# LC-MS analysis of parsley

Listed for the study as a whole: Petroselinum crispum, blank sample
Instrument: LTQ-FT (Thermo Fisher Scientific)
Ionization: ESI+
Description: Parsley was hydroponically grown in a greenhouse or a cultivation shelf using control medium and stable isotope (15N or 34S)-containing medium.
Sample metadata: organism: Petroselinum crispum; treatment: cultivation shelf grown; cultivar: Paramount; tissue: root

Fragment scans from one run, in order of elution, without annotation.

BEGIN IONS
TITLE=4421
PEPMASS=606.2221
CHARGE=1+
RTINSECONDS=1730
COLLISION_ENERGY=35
173.102 158
217.061 144
262.097 121
322.161 113
325.178 194
327.329 123
341.326 80
346.279 77
355.090 97
369.247 80
374.372 130
402.136 157
407.485 561
421.157 91
423.060 93
424.473 280
432.989 177
441.530 117
444.972 999
456.462 163
469.428 90
473.267 104
474.449 242
475.558 203
476.165 256
477.372 260
478.264 83
509.651 129
523.127 140
533.680 321
544.686 103
566.064 137
571.270 110
574.234 97
588.365 359
589.408 797
END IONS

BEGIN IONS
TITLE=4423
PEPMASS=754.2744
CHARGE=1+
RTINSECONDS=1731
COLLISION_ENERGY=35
284.174 127
295.164 75
325.957 109
384.254 98
393.354 165
433.217 37
444.167 31
460.338 94
461.388 68
499.270 41
502.365 181
529.223 85
548.310 268
584.470 999
608.454 56
622.568 168
623.470 85
625.308 97
633.342 134
640.203 100
679.279 119
722.071 126
723.921 92
END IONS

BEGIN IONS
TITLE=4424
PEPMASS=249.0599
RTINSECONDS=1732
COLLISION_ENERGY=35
127.026 95
145.029 42
173.078 67
176.994 999
178.025 258
231.052 252
END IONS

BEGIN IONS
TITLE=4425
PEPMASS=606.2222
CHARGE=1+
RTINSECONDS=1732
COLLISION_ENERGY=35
245.045 137
279.154 111
287.323 81
357.070 81
405.080 339
407.381 999
408.477 63
427.248 102
431.354 97
440.356 70
441.393 110
444.307 130
445.237 836
456.239 70
458.348 132
474.424 110
475.549 84
477.214 105
489.342 81
489.949 67
491.674 119
508.406 97
510.062 216
517.580 110
520.497 65
521.405 104
525.225 97
532.547 135
534.248 67
545.308 99
560.269 164
562.563 124
563.387 70
588.461 239
589.358 410
597.908 81
END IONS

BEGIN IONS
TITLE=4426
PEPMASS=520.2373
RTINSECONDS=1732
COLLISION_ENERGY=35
166.085 999
167.061 42
298.265 36
355.234 50
373.190 70
391.200 37
491.506 40
502.336 348
END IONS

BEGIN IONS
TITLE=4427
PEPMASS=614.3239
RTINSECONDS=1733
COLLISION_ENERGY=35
195.078 63
287.122 815
363.076 64
369.283 86
392.198 68
399.205 54
408.371 136
417.490 110
432.206 103
434.499 64
439.429 104
442.479 83
444.952 64
449.287 169
465.920 228
481.041 84
482.034 293
484.424 149
485.359 114
487.779 135
497.393 78
498.219 58
499.505 70
510.043 105
524.577 95
527.433 189
528.093 779
528.772 55
548.238 65
566.908 72
568.156 999
568.870 59
578.427 58
591.145 67
596.470 90
597.429 98
END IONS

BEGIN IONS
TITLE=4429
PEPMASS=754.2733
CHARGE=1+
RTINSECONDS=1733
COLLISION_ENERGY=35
326.120 32
410.854 251
417.169 126
447.406 161
460.216 93
496.157 103
511.224 36
527.574 249
549.122 43
567.474 136
569.099 64
576.354 166
584.193 999
584.968 84
585.614 61
591.519 43
621.264 129
622.314 98
625.445 64
628.466 128
633.827 86
654.371 143
690.472 303
710.278 61
727.560 217
736.244 47
END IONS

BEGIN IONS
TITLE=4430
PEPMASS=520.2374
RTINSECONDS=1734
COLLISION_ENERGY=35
166.039 999
298.090 32
355.085 42
373.076 41
502.223 305
END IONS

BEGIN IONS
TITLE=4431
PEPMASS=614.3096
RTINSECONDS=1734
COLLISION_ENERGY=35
207.006 168
229.017 142
272.806 38
287.312 358
290.227 75
320.319 85
356.442 47
400.119 92
413.439 81
418.243 226
429.343 46
442.260 77
449.297 175
451.110 38
454.176 53
458.722 36
465.940 54
467.031 38
482.093 428
485.067 81
499.386 206
506.040 55
509.229 77
512.816 49
528.085 999
532.006 136
548.121 64
550.081 55
560.811 124
568.083 517
570.148 139
578.447 208
594.157 118
595.432 47
596.517 47
605.221 165
END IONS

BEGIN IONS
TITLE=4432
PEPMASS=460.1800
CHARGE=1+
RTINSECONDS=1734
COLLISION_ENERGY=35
166.029 999
167.000 607
168.037 104
314.283 138
418.204 107
438.258 37
444.165 43
END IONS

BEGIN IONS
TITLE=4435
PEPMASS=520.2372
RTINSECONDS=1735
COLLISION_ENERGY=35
166.018 999
298.173 34
355.130 44
373.158 41
501.421 34
502.312 216
END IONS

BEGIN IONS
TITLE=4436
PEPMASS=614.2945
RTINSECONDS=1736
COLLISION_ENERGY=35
287.143 892
320.107 272
356.396 252
359.433 192
374.455 159
382.144 168
393.247 119
409.948 115
417.235 136
429.348 148
433.409 226
443.426 132
449.144 251
452.383 265
457.320 132
463.812 234
464.973 123
479.286 155
482.018 112
484.700 122
485.359 228
499.071 205
507.536 119
509.109 332
526.201 182
527.500 255
528.339 804
531.007 214
532.290 264
547.646 666
550.181 127
551.646 201
567.948 300
569.882 514
582.336 286
596.164 999
END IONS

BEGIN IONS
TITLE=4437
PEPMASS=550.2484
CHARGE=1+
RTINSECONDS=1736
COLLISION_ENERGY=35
166.121 999
222.944 100
252.909 255
295.189 66
298.169 281
341.272 38
385.162 237
418.244 71
421.187 38
435.171 34
460.382 50
464.024 32
484.928 48
506.364 39
532.353 125
END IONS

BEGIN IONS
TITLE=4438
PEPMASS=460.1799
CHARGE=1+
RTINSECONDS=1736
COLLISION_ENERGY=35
166.065 999
167.118 532
168.141 174
296.837 45
300.989 32
314.331 46
418.247 88
443.999 69
END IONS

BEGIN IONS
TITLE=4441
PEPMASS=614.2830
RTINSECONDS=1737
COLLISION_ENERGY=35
214.253 253
219.082 252
287.024 820
320.081 208
355.424 410
368.345 347
377.427 469
396.972 196
413.183 265
429.378 516
449.113 849
450.803 167
452.197 440
460.255 180
466.139 233
467.324 473
481.913 271
483.729 371
485.295 171
487.558 500
498.307 240
504.379 215
513.094 241
521.394 278
527.502 655
528.197 432
567.200 522
568.352 999
573.997 319
587.943 466
591.728 240
595.454 635
596.288 948
597.705 284
601.775 913
605.144 229
END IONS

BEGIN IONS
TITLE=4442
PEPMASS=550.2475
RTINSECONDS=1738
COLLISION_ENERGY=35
166.035 999
208.188 32
252.975 166
295.151 50
298.180 184
385.222 185
417.113 34
418.173 77
531.962 56
END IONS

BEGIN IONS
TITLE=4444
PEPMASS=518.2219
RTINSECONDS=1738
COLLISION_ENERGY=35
165.986 999
298.894 56
317.073 37
335.029 40
352.834 38
500.226 42
501.380 56
END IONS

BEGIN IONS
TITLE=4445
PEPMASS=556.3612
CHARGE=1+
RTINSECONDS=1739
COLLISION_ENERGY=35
183.039 79
211.151 90
261.923 88
271.144 167
286.042 109
315.039 138
329.082 223
344.226 271
372.960 100
378.745 93
387.024 243
390.863 924
394.333 148
396.458 317
408.231 75
420.219 150
423.806 171
428.400 114
431.254 109
438.988 125
453.445 188
464.232 192
469.888 999
470.505 182
495.950 184
497.505 80
498.192 117
507.996 110
509.995 790
511.424 598
513.470 192
520.104 75
521.433 97
533.777 364
538.377 919
539.501 396
END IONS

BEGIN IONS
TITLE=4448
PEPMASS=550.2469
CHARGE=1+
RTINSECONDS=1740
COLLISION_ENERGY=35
166.028 999
222.933 77
252.937 183
298.232 234
385.127 329
403.213 34
418.307 46
459.929 42
506.352 32
532.147 108
END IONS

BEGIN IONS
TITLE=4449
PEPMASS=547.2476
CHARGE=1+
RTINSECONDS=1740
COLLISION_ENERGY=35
166.020 43
202.107 82
209.138 32
220.107 444
371.407 30
380.984 43
382.083 999
399.102 38
399.908 34
414.922 119
430.314 31
481.379 52
527.051 72
529.000 79
END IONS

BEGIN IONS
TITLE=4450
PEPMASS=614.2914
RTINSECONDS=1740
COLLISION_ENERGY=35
232.203 125
275.279 120
286.963 493
319.116 317
346.041 237
354.143 140
356.204 196
373.799 143
375.344 139
377.200 251
407.698 156
416.392 324
429.290 437
433.261 125
451.806 908
457.421 206
463.092 139
466.180 318
482.068 719
485.222 125
499.449 205
519.623 125
522.005 136
527.362 460
528.074 961
532.202 422
541.939 250
549.056 357
551.561 152
554.858 890
568.306 447
579.053 170
579.960 210
595.233 538
596.273 999
597.337 146
END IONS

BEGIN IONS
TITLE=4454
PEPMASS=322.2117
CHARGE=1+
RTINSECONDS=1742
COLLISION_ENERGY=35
146.076 36
155.127 81
177.084 121
234.124 425
248.232 274
251.215 201
265.226 58
305.346 999
END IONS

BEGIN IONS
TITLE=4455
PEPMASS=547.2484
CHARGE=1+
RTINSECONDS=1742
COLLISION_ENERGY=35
220.052 507
338.238 59
362.913 45
382.049 999
399.112 44
414.871 67
435.871 32
464.897 40
480.969 59
491.657 57
494.144 64
524.566 39
528.299 34
529.273 122
532.789 58
END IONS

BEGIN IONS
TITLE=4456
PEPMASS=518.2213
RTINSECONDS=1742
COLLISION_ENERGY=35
166.072 999
172.953 40
281.171 32
317.113 48
335.067 124
END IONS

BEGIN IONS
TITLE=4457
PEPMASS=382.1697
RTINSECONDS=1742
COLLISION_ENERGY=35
220.126 999
364.247 37
END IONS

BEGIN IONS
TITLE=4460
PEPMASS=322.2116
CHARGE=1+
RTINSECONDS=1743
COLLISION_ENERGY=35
155.086 73
177.033 103
234.103 408
248.144 222
251.237 213
265.178 57
305.258 999
END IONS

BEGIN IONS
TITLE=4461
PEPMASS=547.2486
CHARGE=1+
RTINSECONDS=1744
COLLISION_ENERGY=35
220.133 379
371.219 36
382.056 999
385.286 33
399.077 54
401.180 33
403.386 37
410.220 33
414.678 129
454.346 33
472.535 32
480.827 47
529.191 208
END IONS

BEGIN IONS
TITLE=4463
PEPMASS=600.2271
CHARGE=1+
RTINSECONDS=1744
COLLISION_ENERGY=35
227.218 201
234.121 117
235.087 107
251.198 134
252.092 424
255.142 239
280.264 81
298.099 585
329.302 118
332.822 124
338.250 186
345.715 155
355.356 119
380.241 186
400.063 213
408.893 111
424.100 560
430.365 227
436.297 327
437.328 227
438.344 232
452.398 103
460.183 105
470.205 466
479.739 84
484.252 80
499.227 98
502.379 101
512.266 131
528.106 114
545.105 143
577.028 261
580.747 165
582.249 999
583.081 275
583.790 172
END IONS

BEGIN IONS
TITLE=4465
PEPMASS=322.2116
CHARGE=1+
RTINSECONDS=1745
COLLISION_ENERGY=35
155.048 91
177.097 93
234.074 398
248.147 228
251.145 200
265.251 68
304.254 104
305.229 999
END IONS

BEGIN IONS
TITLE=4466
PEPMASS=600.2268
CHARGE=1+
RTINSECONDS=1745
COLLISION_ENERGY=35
213.222 281
230.057 98
254.063 211
257.046 139
267.004 144
298.095 373
308.138 123
335.166 272
360.239 230
374.122 92
394.279 96
417.294 100
421.323 177
424.459 204
438.412 181
452.419 132
458.320 110
460.059 327
468.318 153
470.177 571
483.102 120
484.135 226
485.201 135
502.308 158
505.162 174
513.315 206
528.502 118
539.936 113
552.269 116
556.499 135
557.209 227
578.818 224
581.202 278
582.304 999
584.085 422
585.402 323
END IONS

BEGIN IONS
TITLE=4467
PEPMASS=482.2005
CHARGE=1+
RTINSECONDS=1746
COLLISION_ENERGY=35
166.040 999
302.366 32
320.226 78
353.123 83
417.327 36
438.136 42
464.279 93
END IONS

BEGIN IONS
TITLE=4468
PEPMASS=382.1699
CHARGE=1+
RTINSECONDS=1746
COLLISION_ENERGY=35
220.100 999
364.318 51
END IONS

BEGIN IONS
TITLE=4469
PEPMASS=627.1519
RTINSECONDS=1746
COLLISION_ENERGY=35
289.079 42
303.201 50
331.225 36
349.184 89
394.298 48
450.924 40
479.370 31
497.337 163
512.434 39
538.654 75
539.275 999
541.151 112
542.204 31
580.228 95
582.985 45
609.270 111
END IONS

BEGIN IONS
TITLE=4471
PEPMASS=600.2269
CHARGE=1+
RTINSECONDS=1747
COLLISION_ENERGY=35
249.163 104
296.260 190
298.141 304
322.245 117
335.095 138
338.784 166
341.110 151
343.051 135
350.105 145
350.853 110
371.745 329
377.408 192
396.205 225
398.954 125
406.253 97
430.253 999
435.424 130
438.351 449
452.723 212
460.460 130
465.954 130
467.199 117
468.282 581
470.495 429
478.532 241
484.390 111
511.760 184
512.371 134
525.523 101
535.310 145
540.489 283
556.542 108
564.247 104
578.739 318
581.415 905
582.187 428
END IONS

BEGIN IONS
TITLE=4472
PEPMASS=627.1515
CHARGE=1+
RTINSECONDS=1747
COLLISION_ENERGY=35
307.227 33
330.821 41
349.262 73
450.651 42
464.276 66
497.206 113
528.165 41
539.167 999
540.760 48
561.427 44
583.129 50
608.447 85
END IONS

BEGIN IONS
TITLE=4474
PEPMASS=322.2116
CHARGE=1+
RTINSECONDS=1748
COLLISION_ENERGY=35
212.132 33
249.229 36
268.182 999
306.228 122
307.222 43
END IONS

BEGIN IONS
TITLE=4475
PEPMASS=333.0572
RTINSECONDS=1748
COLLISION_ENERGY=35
125.078 41
137.153 107
169.031 47
171.105 229
184.938 228
197.225 42
202.090 151
211.085 50
212.186 55
216.126 71
221.157 69
223.248 61
229.113 42
243.012 130
247.063 65
254.146 56
254.996 94
258.855 139
261.094 95
263.831 141
270.248 49
271.083 88
272.230 91
274.170 46
279.179 49
286.340 209
287.181 296
289.160 954
297.294 41
300.267 50
303.001 52
314.258 450
315.182 999
318.146 66
323.050 96
324.087 127
END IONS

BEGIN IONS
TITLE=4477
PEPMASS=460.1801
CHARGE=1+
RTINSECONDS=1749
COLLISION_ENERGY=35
166.024 999
END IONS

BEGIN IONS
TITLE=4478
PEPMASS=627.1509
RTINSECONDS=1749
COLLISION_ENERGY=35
333.252 52
349.090 49
464.186 68
479.395 39
497.302 212
530.410 41
539.164 999
541.050 86
563.286 38
600.087 34
608.366 84
609.130 45
609.780 34
END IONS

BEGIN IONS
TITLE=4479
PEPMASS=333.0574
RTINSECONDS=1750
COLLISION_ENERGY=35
130.042 47
144.930 33
147.097 111
171.073 218
176.978 108
185.178 40
187.071 34
202.080 60
211.233 43
216.140 53
231.185 75
234.176 35
243.108 119
247.090 213
254.826 122
255.853 61
257.187 41
258.939 46
261.198 223
270.066 61
273.246 121
275.159 41
277.256 46
286.229 71
287.153 197
289.062 822
296.191 45
297.279 47
306.843 47
309.065 36
314.348 576
315.128 999
316.146 158
END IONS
